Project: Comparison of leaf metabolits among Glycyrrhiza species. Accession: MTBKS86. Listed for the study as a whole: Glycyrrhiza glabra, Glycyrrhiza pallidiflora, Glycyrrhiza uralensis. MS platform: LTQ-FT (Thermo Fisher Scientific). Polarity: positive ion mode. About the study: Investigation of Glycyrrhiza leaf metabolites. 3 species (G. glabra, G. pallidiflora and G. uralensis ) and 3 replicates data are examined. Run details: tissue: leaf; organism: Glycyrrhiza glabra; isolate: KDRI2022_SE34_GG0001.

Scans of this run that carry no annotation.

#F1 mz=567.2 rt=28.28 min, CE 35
vs [above 60% of base peak]	549.1 / 531.1
m [5-25%]	513.1 / 403.2 / 429.2 / 447.1 / 459.2
w [below 5%]	494.7 / 441.1 / 495.4 / 501.2 / 410.9 / 427.9 / 483.1 / 387.2 / 458.2 / 498.9

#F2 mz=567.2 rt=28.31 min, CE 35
vs [above 60% of base peak]	549.2 / 531.1
m [5-25%]	403.2 / 513.2 / 429.1 / 447.0 / 459.2
w [below 5%]	495.0 / 411.1 / 441.3 / 494.2 / 483.1 / 465.3 / 405.0 / 385.2 / 391.2 / 463.3 / 486.5 / 349.3 / 536.7

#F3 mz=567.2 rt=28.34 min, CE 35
vs [above 60% of base peak]	549.1 / 403.3
s [25-60%]	531.1
m [5-25%]	513.1 / 429.0 / 495.0 / 447.2 / 486.0 / 458.8
w [below 5%]	507.0 / 445.2 / 385.2 / 539.4 / 465.1 / 547.2 / 523.3 / 405.1 / 319.1 / 453.4 / 363.1 / 490.7 / 359.3 / 511.1 / 441.4 / 446.4 / 519.2 / 537.5 / 391.2 / 484.3 / 361.0 / 550.1 / 411.3 / 216.8 / 428.1 / 456.9 / 472.6

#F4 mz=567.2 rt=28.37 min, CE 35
vs [above 60% of base peak]	403.2 / 549.2
s [25-60%]	531.2
m [5-25%]	429.2 / 523.1 / 513.1 / 391.1 / 385.2 / 438.2 / 505.1 / 501.2 / 241.1
w [below 5%]	483.2 / 458.9 / 538.6 / 539.3 / 524.2 / 405.1 / 349.1 / 411.2 / 537.3 / 428.6 / 550.9 / 486.1 / 235.3 / 471.3 / 413.1 / 521.2 / 440.0 / 396.0 / 447.1 / 485.2 / 462.7 / 477.2 / 409.1 / 374.4

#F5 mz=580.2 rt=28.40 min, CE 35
vs [above 60% of base peak]	562.0
s [25-60%]	442.1 / 544.1
m [5-25%]	496.1 / 441.1 / 514.2 / 460.1 / 526.1 / 508.2 / 466.2 / 543.4 / 484.1
w [below 5%]	459.2 / 513.4 / 507.4 / 495.1 / 367.3 / 483.4 / 394.2 / 406.2 / 424.1 / 465.2

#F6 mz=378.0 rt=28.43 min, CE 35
vs [above 60% of base peak]	310.0

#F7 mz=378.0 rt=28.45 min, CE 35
vs [above 60% of base peak]	310.0

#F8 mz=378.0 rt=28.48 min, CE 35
vs [above 60% of base peak]	310.0

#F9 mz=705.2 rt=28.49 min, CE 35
vs [above 60% of base peak]	543.1
s [25-60%]	499.1 / 661.2 / 457.1
w [below 5%]	619.2 / 643.3 / 347.2 / 687.1

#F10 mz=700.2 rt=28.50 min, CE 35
vs [above 60% of base peak]	483.3
s [25-60%]	682.4
m [5-25%]	321.2 / 484.3 / 656.2 / 538.2 / 414.2 / 681.8 / 664.4 / 537.3 / 546.3 / 632.3 / 571.4 / 683.3 / 614.1 / 654.0
w [below 5%]	631.6 / 668.1 / 621.4 / 680.5 / 434.3 / 690.7 / 420.1 / 638.8 / 346.3 / 363.3 / 525.0 / 520.9 / 322.3 / 519.3 / 437.5 / 634.8 / 625.0 / 658.0 / 247.0 / 561.5

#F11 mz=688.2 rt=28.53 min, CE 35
vs [above 60% of base peak]	473.0 / 285.2 / 509.0 / 455.1
s [25-60%]	351.1 / 327.1 / 303.1 / 369.2 / 437.1
m [5-25%]	491.0 / 508.4 / 671.1 / 309.2 / 670.3 / 261.1
w [below 5%]	333.2 / 295.0 / 411.1 / 652.9 / 387.2 / 393.1 / 297.2 / 643.4 / 404.9 / 323.0 / 375.1 / 253.2 / 644.3 / 616.8 / 315.1 / 635.2 / 598.9 / 227.1 / 245.1 / 277.2 / 527.8

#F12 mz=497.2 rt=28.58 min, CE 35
vs [above 60% of base peak]	453.2
m [5-25%]	411.3 / 289.2 / 435.2 / 479.2
w [below 5%]	245.2 / 271.2 / 249.3 / 287.1 / 227.1 / 393.3

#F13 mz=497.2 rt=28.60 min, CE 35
vs [above 60% of base peak]	453.2
m [5-25%]	411.2 / 289.0 / 435.2 / 479.3
w [below 5%]	271.1 / 245.2 / 249.2 / 227.1 / 287.1 / 393.3

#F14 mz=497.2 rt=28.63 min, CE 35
vs [above 60% of base peak]	453.2
m [5-25%]	411.3 / 289.2 / 479.2 / 435.3
w [below 5%]	271.1 / 245.1 / 249.2 / 287.2 / 227.2 / 393.2

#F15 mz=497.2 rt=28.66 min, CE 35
vs [above 60% of base peak]	453.2
m [5-25%]	411.3 / 289.1 / 435.3 / 479.3
w [below 5%]	245.1 / 271.1 / 249.3 / 227.1 / 393.2 / 287.1

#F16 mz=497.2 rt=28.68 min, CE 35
vs [above 60% of base peak]	453.2
m [5-25%]	411.2 / 289.1 / 479.3 / 435.2
w [below 5%]	271.2 / 245.1 / 249.2 / 287.1 / 393.3 / 227.1

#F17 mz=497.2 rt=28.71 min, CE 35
vs [above 60% of base peak]	453.2
m [5-25%]	411.2 / 289.1 / 435.2 / 479.3
w [below 5%]	245.0 / 249.3 / 271.1 / 287.0 / 393.3 / 227.2

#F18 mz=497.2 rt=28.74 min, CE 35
vs [above 60% of base peak]	453.2
m [5-25%]	411.3 / 289.1 / 435.3 / 479.3
w [below 5%]	271.1 / 245.1 / 249.2 / 393.3 / 287.1 / 227.2

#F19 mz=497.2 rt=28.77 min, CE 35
vs [above 60% of base peak]	453.2
m [5-25%]	411.2 / 289.1 / 479.3 / 435.2
w [below 5%]	393.3 / 245.2 / 271.0 / 287.1 / 249.2 / 227.2 / 243.1 / 217.1

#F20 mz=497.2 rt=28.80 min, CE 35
vs [above 60% of base peak]	453.2
m [5-25%]	411.2 / 289.2 / 479.2
w [below 5%]	393.2 / 435.3 / 245.1 / 271.1 / 287.1 / 249.3 / 227.2 / 217.1

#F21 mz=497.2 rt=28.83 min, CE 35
vs [above 60% of base peak]	453.2
m [5-25%]	411.3 / 289.2 / 393.2 / 479.2
w [below 5%]	435.3 / 245.1 / 271.0 / 287.1 / 249.3 / 243.1 / 217.0 / 227.1

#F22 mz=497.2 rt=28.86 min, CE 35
vs [above 60% of base peak]	453.2
m [5-25%]	289.2 / 411.3 / 393.3
w [below 5%]	479.2 / 435.2 / 271.0 / 245.0 / 249.2 / 287.1 / 243.1 / 217.2

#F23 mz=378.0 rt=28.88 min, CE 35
vs [above 60% of base peak]	310.0

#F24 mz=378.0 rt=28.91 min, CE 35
vs [above 60% of base peak]	310.0

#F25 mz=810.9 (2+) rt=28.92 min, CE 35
vs [above 60% of base peak]	736.4 / 737.0
s [25-60%]	679.9 / 680.5 / 1164.5 / 788.1 / 666.1 / 722.6
m [5-25%]	1165.6 / 1065.5 / 793.5 / 1221.6 / 727.8 / 1222.5 / 1066.5 / 994.4 / 792.8 / 801.7
w [below 5%]	308.2 / 1166.6 / 995.6 / 456.2 / 671.2 / 667.0 / 723.4 / 421.3 / 1223.5 / 538.4 / 626.3 / 555.4 / 789.1 / 439.0 / 728.6 / 780.6 / 681.6 / 794.5

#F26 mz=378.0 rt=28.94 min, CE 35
vs [above 60% of base peak]	310.0

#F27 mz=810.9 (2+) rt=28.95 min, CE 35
vs [above 60% of base peak]	736.3 / 737.0
s [25-60%]	679.8 / 680.5 / 788.1 / 1164.5
m [5-25%]	666.1 / 1165.6 / 723.0 / 793.2 / 1065.5 / 722.4 / 1221.6 / 727.7 / 994.4 / 1222.6 / 794.0 / 1066.5
w [below 5%]	801.7 / 308.2 / 1166.5 / 671.1 / 456.2 / 995.5 / 439.2 / 538.4 / 728.5 / 555.3 / 1358.7 / 421.3 / 667.0 / 780.5 / 789.0 / 1136.6 / 290.3 / 626.4

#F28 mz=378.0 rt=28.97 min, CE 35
vs [above 60% of base peak]	309.9

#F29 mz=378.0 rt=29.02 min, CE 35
vs [above 60% of base peak]	310.0

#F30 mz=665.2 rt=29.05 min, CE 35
vs [above 60% of base peak]	647.1
s [25-60%]	441.2 / 629.1 / 527.1 / 545.1
m [5-25%]	611.1 / 581.1 / 599.1 / 459.2 / 569.3 / 593.2 / 507.2 / 551.1
w [below 5%]	339.1 / 405.2 / 465.2 / 393.2 / 363.2 / 509.2 / 423.1 / 321.2 / 483.2 / 503.3 / 585.1

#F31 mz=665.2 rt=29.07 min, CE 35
vs [above 60% of base peak]	647.1
s [25-60%]	441.1 / 629.1 / 527.1 / 545.1
m [5-25%]	611.1 / 581.1 / 599.2 / 459.2 / 593.2 / 551.2 / 507.2 / 569.2
w [below 5%]	339.2 / 405.1 / 465.2 / 393.2 / 509.2 / 363.2 / 483.1 / 321.2 / 423.2 / 585.0 / 537.2

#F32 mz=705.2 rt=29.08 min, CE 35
vs [above 60% of base peak]	687.2
s [25-60%]	643.2 / 669.1 / 661.2 / 625.2
m [5-25%]	559.2 / 541.1 / 585.1 / 497.3 / 515.2 / 607.2 / 499.1 / 651.1
w [below 5%]	511.2 / 529.2 / 567.1 / 523.2 / 481.1 / 615.2 / 601.2 / 479.1 / 553.2 / 493.2 / 597.1 / 565.1 / 619.3 / 583.2

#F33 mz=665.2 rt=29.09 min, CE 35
vs [above 60% of base peak]	647.1
s [25-60%]	441.2 / 629.1 / 527.2 / 545.1
m [5-25%]	611.1 / 581.1 / 459.1 / 599.1 / 593.2 / 507.2 / 551.2 / 569.1
w [below 5%]	339.1 / 405.1 / 465.1 / 393.2 / 509.1 / 363.2 / 423.1 / 483.2 / 321.2 / 549.3 / 585.2 / 537.2

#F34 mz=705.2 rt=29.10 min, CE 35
vs [above 60% of base peak]	687.1
s [25-60%]	643.2 / 669.1 / 661.2 / 625.3
m [5-25%]	559.2 / 541.3 / 585.2 / 497.2 / 499.2 / 515.2 / 607.1 / 651.2
w [below 5%]	529.2 / 511.1 / 523.1 / 567.2 / 481.2 / 493.1 / 601.3 / 479.2 / 615.3 / 571.2 / 553.1 / 583.1 / 619.3 / 505.2 / 597.2 / 609.2 / 589.3

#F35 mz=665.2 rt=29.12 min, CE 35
vs [above 60% of base peak]	647.1
s [25-60%]	441.1 / 629.1 / 527.1 / 545.1
m [5-25%]	611.2 / 581.1 / 599.1 / 593.2 / 459.1 / 507.2 / 569.1 / 551.2
w [below 5%]	339.1 / 465.2 / 405.2 / 393.2 / 363.2 / 321.2 / 423.2 / 509.2 / 483.2 / 585.1 / 309.1

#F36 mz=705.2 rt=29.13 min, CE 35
vs [above 60% of base peak]	687.1
s [25-60%]	643.2 / 669.1 / 661.3 / 625.2
m [5-25%]	559.1 / 541.2 / 585.1 / 497.2 / 515.3 / 607.2 / 651.2
w [below 5%]	529.1 / 499.3 / 511.2 / 567.1 / 523.2 / 481.2 / 601.3 / 615.2 / 553.1 / 619.3 / 479.2 / 583.2 / 609.1 / 571.1 / 493.2 / 498.6 / 597.2 / 589.2 / 565.2

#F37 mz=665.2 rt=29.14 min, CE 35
vs [above 60% of base peak]	647.1
s [25-60%]	441.1 / 629.1 / 527.1 / 545.1
m [5-25%]	611.1 / 581.1 / 599.1 / 593.1 / 459.1 / 507.3 / 569.2 / 551.1
w [below 5%]	465.1 / 339.1 / 405.3 / 509.1 / 393.2 / 363.2 / 321.2 / 483.1 / 423.2 / 585.1 / 549.2 / 623.2

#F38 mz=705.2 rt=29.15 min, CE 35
vs [above 60% of base peak]	687.1
s [25-60%]	643.2 / 669.2 / 661.2 / 625.2
m [5-25%]	559.2 / 541.1 / 497.2 / 585.1 / 515.2 / 607.2 / 499.1 / 651.2 / 529.2
w [below 5%]	511.2 / 523.1 / 567.2 / 481.1 / 615.2 / 619.4 / 553.3 / 601.2 / 543.2 / 479.1 / 583.2 / 565.1 / 609.2 / 571.2 / 597.2 / 542.1 / 493.2 / 589.2

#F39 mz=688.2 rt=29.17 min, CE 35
vs [above 60% of base peak]	285.1 / 508.9 / 473.1
s [25-60%]	303.1 / 455.1 / 327.2 / 351.2 / 491.0
m [5-25%]	369.2 / 437.1 / 671.0
w [below 5%]	333.2 / 261.1 / 309.1 / 393.2 / 652.9 / 297.2 / 295.2 / 271.1 / 670.3 / 283.3 / 490.4 / 323.2 / 387.2 / 634.8 / 423.2 / 617.0 / 411.1 / 405.0 / 599.3 / 669.2 / 267.2 / 451.2 / 643.2 / 644.3 / 574.7

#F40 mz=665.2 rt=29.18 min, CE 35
vs [above 60% of base peak]	647.1
s [25-60%]	441.1 / 629.1 / 527.1
m [5-25%]	545.1 / 611.1 / 581.1 / 599.1 / 459.1 / 593.3 / 569.2 / 507.1
w [below 5%]	551.1 / 339.2 / 405.2 / 465.3 / 393.2 / 509.1 / 623.2 / 423.1 / 363.2 / 321.2 / 483.1 / 503.2 / 585.1 / 461.1
